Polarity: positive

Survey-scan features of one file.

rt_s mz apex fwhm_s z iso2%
1063 740.622 1.0e2 4 - -
1063 678.668 9.1e1 6 - -
1063 722.565 8.6e1 3 - -
1063 644.500 8.1e1 5 - -
1063 663.649 6.8e1 4 - -
1063 718.546 5.5e1 8 - -
1063 965.799 5.5e1 3 - -
1063 426.387 5.5e1 6 - -
1063 955.779 4.6e1 3 - -
1063 530.439 1.5e2 29 - -
1063 595.486 1.5e2 11 - -
1063 438.379 1.4e2 5 - -
1063 466.411 1.4e2 9 - -
1063 423.355 1.4e2 6 - -
1063 567.449 1.3e2 6 - -
1063 568.467 1.3e2 6 - -
1063 610.615 1.2e2 3 - -
1063 450.386 1.1e2 22 - -
1063 725.606 9.1e1 5 - -
1063 380.316 8.3e1 5 - -
1063 336.289 6.6e1 7 - -
1063 772.602 6.2e1 6 - -
1063 1051.897 5.3e1 5 - -
1063 1033.869 5.1e1 4 - -
1064 439.384 1.5e2 6 - -
1064 567.549 1.4e2 10 - -
1064 492.433 1.4e2 4 - -
1064 417.306 1.3e2 10 - -
1064 469.422 1.3e2 7 - -
1064 558.466 1.3e2 5 - -
1064 609.601 1.1e2 10 - -
1064 393.309 1.0e2 5 - -
1064 658.610 1.0e2 9 - -
1064 486.388 8.9e1 6 - -
1064 436.369 8.7e1 4 - -
1064 458.349 6.0e1 4 - -
1064 943.762 5.9e1 6 - -
1064 354.278 5.7e1 6 - -
1064 1031.842 5.4e1 4 - -
1064 969.801 4.9e1 4 - -
1064 499.393 1.6e2 22 - -
1064 409.344 1.6e2 27 - -
1064 658.508 1.4e2 8 - -
1064 712.602 1.4e2 9 - -
1064 624.617 1.3e2 4 - -
1064 511.482 1.3e2 5 - -
1064 397.335 1.3e2 7 - -
1064 502.410 1.3e2 13 - -
1064 516.430 1.3e2 6 - -
1064 624.522 1.0e2 5 - -
1064 391.291 9.0e1 7 - -
1064 420.337 8.2e1 9 - -
1064 719.556 8.1e1 6 - -
1064 555.560 6.8e1 4 - -
1064 427.391 6.1e1 5 - -
1064 973.812 5.9e1 4 - -
1064 367.310 5.5e1 7 - -
1064 1039.867 5.4e1 4 - -
1064 981.826 5.3e1 3 - -
1065 596.596 1.4e2 9 1 -
1065 405.310 1.3e2 9 - -
1065 726.617 1.1e2 9 - -
1065 512.500 1.0e2 4 - -
1065 497.374 9.8e1 4 - -
1065 511.386 8.6e1 5 - -
1065 715.579 8.2e1 6 - -
1065 747.568 7.9e1 16 - -
1065 434.353 7.9e1 5 - -
1065 291.249 6.0e1 7 - -
1065 338.336 5.5e1 4 - -
1065 1001.835 5.0e1 5 - -
1065 584.483 1.6e2 6 - -
1065 476.398 1.3e2 21 - -
1065 415.294 1.2e2 5 - -
1065 668.569 1.0e2 7 - -
1065 696.599 1.0e2 8 - -
1065 422.356 1.0e2 33 - -
1065 322.292 6.4e1 4 - -
1066 435.358 1.6e2 25 - -
1066 443.328 1.5e2 16 - -
1066 644.591 1.3e2 8 - -
1066 568.566 1.3e2 8 - -
1066 484.823 1.2e2 2 - -
1066 408.339 1.1e2 8 - -
1066 217.102 1.1e2 28 - -
1066 540.432 9.8e1 4 - -
1066 422.349 9.7e1 7 - -
1066 740.628 8.9e1 3 - -
1066 446.332 8.2e1 6 - -
1066 666.677 7.9e1 8 - -
1066 730.571 7.4e1 5 - -
1066 723.605 6.3e1 4 - -
1066 398.344 6.3e1 7 - -
1066 453.401 1.6e2 20 - -
1066 396.327 1.6e2 7 - -
1066 541.440 1.6e2 33 - -
1066 525.499 1.5e2 9 - -
1066 636.626 1.4e2 2 - -
1066 395.330 1.4e2 15 - -
1066 462.388 1.2e2 4 - -
1066 674.643 1.1e2 6 - -
1066 408.343 9.8e1 5 - -
1066 681.562 8.5e1 3 - -
1066 313.234 8.3e1 3 - -
1066 717.552 7.4e1 6 - -
1066 923.751 6.1e1 3 - -
1067 513.405 1.6e2 4 - -
1067 433.343 1.5e2 30 - -
1067 575.507 1.5e2 3 - -
1067 431.325 1.5e2 33 - -
1067 525.846 9.8e1 5 - -
1067 504.830 7.9e1 3 - -
1067 949.764 5.7e1 4 - -
1067 746.560 1.1e2 11 - -
1069 683.593 1.4e2 3 - -
1069 114.016 1.5e2 2 - -
1069 115.966 1.4e2 2 - -
1069 104.008 1.3e2 2 - -
1069 494.801 1.0e2 3 - -
1070 453.780 1.4e2 3 - -
1070 447.783 1.0e2 4 - -
1070 135.928 6.7e1 3 - -
1070 137.963 4.4e1 11 - -
1071 183.956 9.2e1 5 - -
1071 178.990 3.6e1 8 - -
1071 284.832 1.2e2 3 - -
1071 148.932 8.9e1 3 - -
1072 199.978 7.2e1 3 - -
1072 253.836 4.9e1 8 - -
1072 163.990 4.5e1 9 - -
1072 111.519 3.7e1 8 - -
1073 171.991 1.3e2 13 - -
1073 130.008 9.1e1 12 - -
1073 302.857 9.0e1 5 - -
1073 156.969 8.2e1 14 - -
1073 336.875 5.6e1 4 - -
1073 140.956 5.3e1 18 - -
1073 301.887 5.2e1 10 - -
1073 467.795 5.0e1 5 - -
1073 260.870 3.0e1 5 - -
1073 125.959 9.1e1 11 - -
1073 105.963 8.5e1 11 - -
1073 270.882 7.4e1 10 - -
1073 242.886 3.7e1 8 - -
1073 187.959 3.0e1 8 - -
1074 312.880 6.9e1 4 - -
1074 126.962 5.9e1 16 - -
1074 291.851 5.7e1 8 - -
1074 306.863 5.6e1 7 - -
1074 199.986 5.4e1 11 - -
1074 153.002 5.0e1 5 - -
1074 176.971 4.4e1 6 - -
1074 512.817 4.0e1 9 - -
1074 254.908 3.3e1 4 - -
1074 305.873 8.8e1 9 - -
1074 145.929 7.7e1 8 - -
1074 110.519 6.8e1 15 - -
1075 303.878 1.6e2 11 - -
1075 298.878 5.7e1 11 - -
1075 262.858 4.2e1 3 - -
1075 109.020 3.5e1 12 - -
1075 124.958 3.5e1 12 - -
1075 255.842 3.3e1 3 - -
1075 150.958 3.2e1 7 - -
1075 169.977 1.1e2 15 - -
1075 152.955 6.7e1 10 - -
1075 314.881 3.5e1 7 - -
1076 297.877 1.5e2 11 - -
1076 304.882 9.9e1 8 - -
1076 406.782 5.0e1 9 - -
1076 416.781 5.0e1 6 - -
1076 158.001 1.2e2 21 - -
1076 408.781 1.1e2 16 1 -
1076 184.984 6.0e1 5 - -
1076 102.013 5.5e1 15 - -
1076 127.967 3.0e1 10 - -
1077 147.968 9.7e1 15 - -
1077 112.961 5.6e1 7 - -
1077 276.891 5.2e1 7 - -
1077 480.705 5.1e1 5 - -
1077 371.785 4.5e1 4 - -
1077 330.871 3.0e1 4 - -
1077 275.883 9.9e1 8 - -
1077 453.778 7.2e1 5 - -
1077 277.859 6.6e1 11 1 -
1077 263.863 6.2e1 11 - -
1077 247.940 5.8e1 17 - -
1077 307.864 4.7e1 4 - -
1077 375.784 3.8e1 7 - -
1077 525.700 3.1e1 8 - -
1078 302.862 4.3e1 4 - -
1078 260.876 5.4e1 12 - -
1079 155.985 5.4e1 5 - -
1079 296.870 4.5e1 4 - -
1079 146.979 4.2e1 4 - -
1079 138.994 3.8e1 12 - -
1079 176.973 3.3e1 4 - -
1079 597.636 4.2e1 14 - -
1080 159.967 1.5e2 20 - -
1080 363.786 1.2e2 5 - -
